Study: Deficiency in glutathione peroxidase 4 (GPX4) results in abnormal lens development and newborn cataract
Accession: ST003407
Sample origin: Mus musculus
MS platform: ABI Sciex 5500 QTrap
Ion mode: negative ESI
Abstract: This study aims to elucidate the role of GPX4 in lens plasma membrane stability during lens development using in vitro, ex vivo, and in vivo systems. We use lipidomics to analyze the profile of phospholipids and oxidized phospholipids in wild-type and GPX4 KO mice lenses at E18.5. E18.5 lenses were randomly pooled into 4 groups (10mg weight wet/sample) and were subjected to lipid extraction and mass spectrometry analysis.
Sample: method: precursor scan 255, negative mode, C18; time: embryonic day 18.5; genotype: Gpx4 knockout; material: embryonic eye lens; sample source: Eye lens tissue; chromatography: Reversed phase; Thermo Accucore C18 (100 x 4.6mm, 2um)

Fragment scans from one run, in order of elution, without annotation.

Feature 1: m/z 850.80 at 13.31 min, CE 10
255.24[29] 281.22[37] 309.26[4] 360.97[2] 367.30[4] 387.07[3] 456.01[2] 478.96[4] 480.26[26] 488.26[2] 502.92[3] 506.20[21] 506.78[3] 527.00[3] 562.88[2] 587.00[2] 606.86[2] 666.88[5] 686.91[3] 744.41[100] 746.80[3] 850.86[9]

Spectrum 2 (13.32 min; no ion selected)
701.33[12] 718.57[59] 744.86[22] 769.89[3] 778.83[100] 804.96[63]

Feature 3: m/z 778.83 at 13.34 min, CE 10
255.23[100] 255.56[3] 255.93[7] 257.30[2] 331.29[5] 359.29[2] 462.27[6] 480.24[60] 480.77[2] 718.38[94] 718.94[3] 719.45[5]

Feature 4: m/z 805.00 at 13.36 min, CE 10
255.20[100] 256.26[19] 281.23[67] 282.33[31] 480.23[14] 481.21[15] 506.24[6] 507.40[8] 540.84[3] 744.41[49] 745.43[82] 745.85[8]

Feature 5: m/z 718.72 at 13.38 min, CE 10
255.21[100] 283.34[2] 339.00[5] 347.01[3] 480.28[7] 495.40[3] 513.04[3] 598.88[2] 698.96[2] 718.38[8]

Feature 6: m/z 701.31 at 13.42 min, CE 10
255.22[14] 281.32[85] 282.25[51] 322.95[14] 327.05[11] 380.85[11] 408.91[9] 418.33[26] 419.18[25] 436.22[42] 436.91[10] 437.25[51] 445.18[9] 456.82[11] 462.24[9] 463.22[12] 463.44[13] 470.91[8] 496.92[19] 516.91[10] 680.83[13] 701.36[100]

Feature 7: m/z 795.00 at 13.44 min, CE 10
255.24[40] 307.07[18] 331.25[100] 332.38[22] 337.05[16] 366.94[15] 400.94[15] 429.00[14] 452.90[15] 463.20[14] 466.94[20] 482.00[14] 506.35[16] 550.91[22] 570.87[17] 606.91[18] 614.94[24] 630.91[32] 694.91[19] 745.54[15] 774.90[23] 794.85[29]

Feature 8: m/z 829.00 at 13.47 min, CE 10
305.22[100] 420.92[33] 426.98[45] 447.00[32] 470.93[25] 477.12[22] 489.00[32] 510.91[25] 540.90[25] 544.86[33] 564.91[25] 568.85[27] 576.89[26] 584.97[31] 604.86[27] 624.89[30] 664.85[30] 668.84[28] 768.49[65] 769.41[30] 808.85[91] 828.87[30]

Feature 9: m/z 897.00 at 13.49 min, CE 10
385.05[30] 482.98[31] 512.95[34] 520.86[31] 528.87[26] 533.00[39] 572.89[35] 586.86[26] 612.89[25] 650.88[32] 652.93[56] 668.88[28] 670.91[28] 692.89[45] 712.87[44] 732.84[27] 736.81[27] 796.88[37] 836.86[35] 856.94[38] 876.80[29] 896.87[100]

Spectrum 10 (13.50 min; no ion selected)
701.15[7] 718.40[33] 744.81[14] 768.95[4] 778.85[100] 804.88[50]

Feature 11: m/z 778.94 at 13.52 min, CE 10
255.24[100] 255.70[9] 256.25[4] 331.34[2] 462.26[10] 480.20[46] 481.23[3] 698.85[2] 718.38[70] 718.78[5] 719.34[7] 719.63[3]

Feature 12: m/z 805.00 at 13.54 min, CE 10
255.23[90] 256.30[6] 281.25[100] 282.19[22] 310.49[6] 378.88[6] 391.00[13] 422.93[4] 474.90[3] 480.25[53] 481.16[13] 506.22[24] 507.17[4] 508.24[2] 744.45[72] 745.40[87] 745.71[2] 804.82[10]

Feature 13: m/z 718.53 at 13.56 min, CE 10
255.23[100] 255.60[16] 283.24[4] 347.10[3] 412.91[2] 443.08[2] 480.20[18] 535.00[6] 552.95[3] 718.43[22]

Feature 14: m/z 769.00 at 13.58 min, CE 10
300.90[73] 305.40[64] 306.18[67] 330.98[55] 356.95[91] 409.03[61] 436.89[91] 440.96[58] 442.96[45] 464.97[97] 480.90[85] 493.89[61] 519.25[64] 538.95[100] 556.94[58] 564.88[45] 604.95[48] 608.82[48] 628.80[82] 729.00[91] 768.87[79] 769.06[61]

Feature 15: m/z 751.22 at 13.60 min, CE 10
255.30[43] 303.27[97] 304.29[100] 331.27[63] 332.24[62] 403.21[40] 436.27[43] 441.03[41] 442.90[79] 444.98[40] 462.99[80] 464.25[41] 465.26[49] 526.97[53] 566.82[65] 582.90[40] 586.89[52] 606.93[44] 611.07[37] 650.92[44] 730.86[53] 750.93[86]

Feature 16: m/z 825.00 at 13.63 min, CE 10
255.29[84] 317.02[27] 370.95[31] 440.87[24] 478.95[33] 480.26[52] 486.85[32] 500.90[41] 533.02[23] 552.99[24] 554.97[23] 560.90[45] 608.95[44] 620.94[52] 640.89[50] 660.95[32] 664.87[38] 704.86[28] 718.39[54] 719.41[100] 804.89[33] 824.90[38]

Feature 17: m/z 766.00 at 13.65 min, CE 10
283.20[12] 303.20[100] 303.95[20] 331.27[29] 340.10[12] 344.99[19] 360.01[11] 363.95[13] 380.91[11] 385.92[16] 424.00[9] 431.96[12] 436.90[10] 460.95[10] 476.05[9] 541.91[17] 563.95[10] 585.89[17] 685.96[13] 705.35[12] 765.92[16] 766.34[8]

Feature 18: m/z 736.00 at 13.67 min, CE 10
227.19[20] 355.93[23] 402.92[26] 437.96[27] 444.91[26] 445.96[22] 466.28[24] 471.88[34] 503.94[48] 527.92[36] 530.05[21] 531.85[33] 551.98[47] 571.96[33] 635.91[21] 655.91[75] 675.90[38] 692.33[24] 695.96[41] 715.93[44] 735.89[100] 736.19[30]

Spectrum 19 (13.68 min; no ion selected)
701.09[6] 718.43[25] 744.77[13] 769.35[5] 778.91[100] 794.62[3] 804.99[44] 825.11[2]

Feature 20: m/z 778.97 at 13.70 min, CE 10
255.21[100] 255.65[10] 256.15[15] 256.25[10] 336.97[2] 428.91[3] 440.95[3] 454.90[3] 477.01[5] 480.22[41] 481.16[7] 534.97[8] 574.92[3] 614.90[9] 638.95[4] 718.40[65] 719.43[37] 738.94[3]

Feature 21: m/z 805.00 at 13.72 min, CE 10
255.24[100] 255.74[7] 256.26[34] 281.25[81] 281.70[11] 282.29[9] 352.91[8] 441.00[14] 462.27[17] 480.22[57] 481.16[4] 488.17[4] 506.25[38] 507.33[4] 515.10[6] 580.83[7] 584.97[4] 600.90[5] 604.80[6] 744.43[90] 744.92[4] 745.39[83]

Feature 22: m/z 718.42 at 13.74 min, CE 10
255.23[100] 328.99[4] 480.26[32] 532.95[5] 718.41[16]

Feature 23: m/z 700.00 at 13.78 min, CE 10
255.38[22] 281.24[62] 331.91[14] 342.08[9] 375.12[9] 387.91[9] 403.93[8] 418.19[22] 420.02[28] 428.93[9] 436.20[100] 449.03[14] 462.29[11] 464.41[20] 466.00[28] 491.86[12] 515.94[12] 535.99[14] 575.81[25] 640.05[18] 699.89[15] 700.39[48]

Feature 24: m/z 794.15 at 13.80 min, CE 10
255.27[67] 281.28[18] 303.16[14] 321.20[13] 330.34[13] 331.24[99] 428.95[11] 462.27[15] 480.20[58] 481.88[9] 500.88[12] 506.34[12] 509.86[9] 573.90[16] 589.93[12] 609.96[12] 625.82[11] 653.85[24] 714.01[11] 744.38[100] 744.56[15] 794.39[18]

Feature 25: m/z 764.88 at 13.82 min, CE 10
352.99[25] 432.94[22] 452.99[35] 460.92[22] 465.22[30] 466.23[25] 480.97[22] 514.88[28] 520.90[27] 537.03[25] 540.95[49] 560.94[28] 562.89[21] 580.90[23] 636.93[22] 640.98[30] 664.90[25] 684.94[42] 704.81[34] 725.03[41] 744.96[24] 764.90[100]

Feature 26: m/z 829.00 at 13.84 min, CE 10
305.31[8] 407.00[6] 421.00[7] 437.92[7] 468.10[6] 498.96[5] 518.85[5] 524.91[6] 538.95[6] 540.92[9] 544.93[12] 564.88[11] 582.94[9] 584.92[7] 604.90[12] 608.85[5] 625.02[9] 645.12[7] 688.94[5] 708.95[8] 748.85[7] 769.48[100]

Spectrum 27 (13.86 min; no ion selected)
359.09[2] 701.05[5] 718.64[33] 745.21[11] 769.37[2] 778.90[100] 791.38[5] 794.89[2] 805.06[48]

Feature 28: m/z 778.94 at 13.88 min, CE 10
224.07[2] 255.23[100] 256.24[7] 323.15[4] 331.25[4] 409.04[3] 462.18[3] 480.23[33] 534.89[4] 614.84[4] 718.41[47] 719.46[7]

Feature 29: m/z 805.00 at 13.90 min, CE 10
255.22[100] 255.65[8] 256.21[20] 281.24[75] 282.28[8] 397.02[6] 431.94[9] 442.88[8] 462.20[3] 475.02[6] 480.28[29] 481.00[21] 506.20[8] 506.36[3] 507.27[12] 568.95[8] 640.98[8] 744.44[64] 744.95[3] 745.41[52] 745.91[3] 804.81[6]

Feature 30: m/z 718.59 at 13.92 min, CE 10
255.24[100] 255.54[9] 480.26[32] 718.39[13] 718.62[4]
